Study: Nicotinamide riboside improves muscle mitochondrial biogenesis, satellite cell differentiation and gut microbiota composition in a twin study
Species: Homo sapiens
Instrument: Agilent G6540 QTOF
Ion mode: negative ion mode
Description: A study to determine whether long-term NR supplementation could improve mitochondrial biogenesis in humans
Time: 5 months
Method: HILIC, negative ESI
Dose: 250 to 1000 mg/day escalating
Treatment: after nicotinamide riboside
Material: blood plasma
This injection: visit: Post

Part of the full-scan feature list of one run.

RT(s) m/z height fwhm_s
7 276.991 1.7e3 15
11 392.988 1.3e3 10
12 360.993 1.5e3 26
12 465.000 1.4e3 19
14 348.993 1.4e3 17
20 452.992 1.5e3 10
24 1597.326 9.1e3 3
25 957.203 7.4e4 2
25 1021.216 5.8e4 3
25 1085.228 4.8e4 2
25 1149.241 3.8e4 2
25 1213.253 2.9e4 2
25 1277.265 2.5e4 2
25 1341.277 2.0e4 2
25 1405.289 1.7e4 2
25 1469.302 1.2e4 2
25 1533.314 9.2e3 2
25 1127.243 4.5e3 2
25 1191.256 3.5e3 2
25 1083.212 3.3e3 2
25 1383.291 1.9e3 2
26 701.155 1.4e5 2
26 765.167 1.4e5 2
26 637.142 1.2e5 2
26 829.179 1.1e5 2
26 893.191 8.7e4 2
26 573.129 5.5e4 2
26 679.154 1.3e4 2
26 743.166 1.2e4 2
26 807.180 1.1e4 2
26 509.117 1.0e4 2
26 871.191 8.4e3 2
26 935.203 6.7e3 2
26 729.183 6.6e3 2
26 793.195 5.9e3 2
26 999.217 5.4e3 2
26 857.208 5.2e3 2
26 1063.231 4.9e3 2
26 921.221 4.7e3 2
26 891.174 4.4e3 2
26 827.162 4.3e3 2
26 955.185 3.9e3 2
26 1019.200 3.7e3 2
26 615.141 1.1e4 2
26 551.127 6.3e3 2
26 481.001 2.0e3 12
26 543.000 1.7e3 23
26 280.988 1.6e3 5
26 426.994 1.5e3 16
26 621.002 1.5e3 15
26 304.993 1.4e3 7
26 731.003 1.4e3 23
27 583.256 3.8e4 2
27 595.493 3.2e4 2
27 593.478 2.4e4 2
27 557.457 2.3e4 2
27 575.467 1.6e4 2
27 244.988 3.2e3 11
27 531.004 2.0e3 9
27 517.000 1.9e3 6
27 336.994 1.8e3 8
27 230.988 1.7e3 9
27 364.993 1.7e3 12
27 302.993 1.7e3 8
27 242.989 1.6e3 8
27 292.987 1.6e3 6
27 625.004 1.6e3 5
27 551.000 1.6e3 7
27 561.000 1.6e3 12
27 569.001 1.5e3 23
27 609.002 1.5e3 6
27 370.994 1.5e3 9
27 254.991 1.5e3 9
27 617.001 1.5e3 14
27 611.001 1.5e3 18
27 293.176 1.5e3 6
27 392.992 1.4e3 21
27 649.003 1.4e3 13
27 627.002 1.4e3 34
27 767.009 1.4e3 12
27 665.005 1.4e3 12
27 130.992 1.4e3 8
27 362.993 1.3e3 11
27 571.000 1.3e3 16
27 639.001 1.3e3 33
27 376.992 2.3e3 10
27 350.993 2.3e3 30
27 368.993 2.1e3 18
27 344.990 2.0e3 10
27 318.991 1.9e3 11
27 535.002 1.8e3 5
27 540.994 1.8e3 10
27 341.001 1.8e3 10
27 456.993 1.8e3 32
27 581.001 1.7e3 26
27 591.000 1.6e3 23
27 493.001 1.6e3 6
27 342.990 1.5e3 35
27 643.001 1.5e3 20
27 529.003 1.5e3 6
